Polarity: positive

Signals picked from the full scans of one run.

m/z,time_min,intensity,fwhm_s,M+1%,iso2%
543.208,6.29,3.7e1,9,-,-
182.961,6.29,2.5e1,24,-,-
133.976,6.31,3.1e1,10,-,-
141.959,6.33,5.5e1,43,-,-
128.953,6.33,2.9e1,13,-,-
397.047,6.36,5.4e1,8,-,-
139.986,6.38,3.6e1,11,-,-
184.984,6.48,5.6e1,9,-,-
154.969,6.48,2.9e1,31,-,-
117.960,6.51,1.0e2,170,-,-
182.966,6.51,2.8e1,5,-,-
187.925,6.51,2.6e1,70,-,-
138.979,6.53,6.5e1,152,-,-
140.994,6.53,5.8e1,51,-,-
133.976,6.53,3.9e1,24,-,-
145.955,6.55,7.2e1,71,-,-
141.961,6.56,5.3e1,22,-,-
112.015,6.56,2.1e1,13,-,-
135.974,6.58,2.3e1,42,-,-
829.303,6.63,2.2e1,7,-,-
128.953,6.67,2.4e1,20,-,-
145.956,6.75,6.1e1,20,-,-
158.962,6.80,8.9e1,207,-,-
182.965,6.82,2.1e1,6,-,-
186.969,6.84,6.1e1,10,-,-
140.995,6.84,5.8e1,10,-,-
101.966,6.84,4.6e1,136,-,-
111.018,6.94,6.7e1,11,-,-
139.989,6.94,4.4e1,97,-,-
112.017,6.94,2.9e1,5,-,-
154.971,6.94,2.4e1,7,-,-
133.975,6.99,4.2e1,9,-,-
186.969,7.02,6.7e1,9,-,-
154.967,7.06,3.2e1,29,-,-
186.958,7.18,3.8e1,8,-,-
182.962,7.21,2.5e1,40,-,-
145.955,7.24,6.3e1,52,-,-
141.960,7.24,6.0e1,19,-,-
140.951,7.26,4.2e1,5,-,-
187.930,7.26,2.2e1,8,-,-
112.016,7.28,3.5e1,7,-,-
142.989,7.28,2.5e1,19,-,-
184.986,7.33,6.6e1,88,-,-
125.965,7.33,3.1e1,45,-,-
108.963,7.36,2.1e1,63,-,-
186.981,7.38,3.7e1,9,-,-
111.018,7.40,7.9e1,4,-,-
135.970,7.45,2.1e1,6,-,-
140.993,7.48,5.9e1,55,-,-
125.967,7.48,2.9e1,12,-,-
115.965,7.53,2.0e2,459,7,-
154.969,7.58,3.6e1,36,-,-
111.018,7.60,9.3e1,7,-,-
112.016,7.60,3.4e1,7,-,-
139.989,7.62,4.5e1,38,-,-
187.928,7.80,2.4e1,31,-,-
178.990,7.82,2.2e1,16,-,-
111.019,7.86,1.1e2,4,-,-
140.953,7.86,5.1e1,73,-,-
112.017,7.86,5.1e1,4,-,-
125.965,7.86,3.4e1,70,-,-
100.960,7.91,2.4e1,22,-,-
187.924,7.92,2.8e1,10,-,-
111.019,7.94,9.3e1,5,-,-
186.959,7.99,5.1e1,12,-,-
114.967,8.04,3.0e1,10,-,-
140.992,8.11,4.9e1,8,-,-
117.961,8.13,8.9e1,245,-,-
138.980,8.14,6.6e1,175,-,-
128.953,8.14,2.4e1,53,-,-
139.987,8.20,3.7e1,13,-,-
178.991,8.20,2.2e1,5,-,-
101.968,8.21,3.4e1,8,-,-
154.968,8.23,3.1e1,49,-,-
187.923,8.25,2.7e1,13,-,-
228.194,8.26,3.5e1,10,-,-
243.886,8.26,2.5e1,6,-,-
140.991,8.31,5.1e1,14,-,-
139.991,8.38,4.4e1,10,-,-
100.508,8.40,2.6e2,567,-,-
111.018,8.40,1.3e2,10,-,-
112.016,8.40,4.3e1,12,-,-
187.928,8.40,2.3e1,14,-,-
184.985,8.42,6.7e1,41,-,-
141.959,8.43,5.5e1,62,-,-
178.989,8.45,2.1e1,5,-,-
139.986,8.47,3.7e1,8,-,-
187.923,8.47,2.8e1,13,-,-
182.963,8.47,2.8e1,45,-,-
114.963,8.50,2.5e1,15,-,-
158.962,8.54,8.1e1,34,-,-
101.964,8.54,3.9e1,9,-,-
141.962,8.55,4.4e1,6,-,-
154.970,8.64,3.2e1,34,-,-
137.965,8.67,4.6e1,121,-,-
185.923,8.71,2.2e1,13,-,-
111.018,8.74,8.3e1,5,-,-
140.954,8.79,4.3e1,31,-,-
145.955,8.82,5.7e1,74,-,-
141.960,8.86,5.9e1,17,-,-
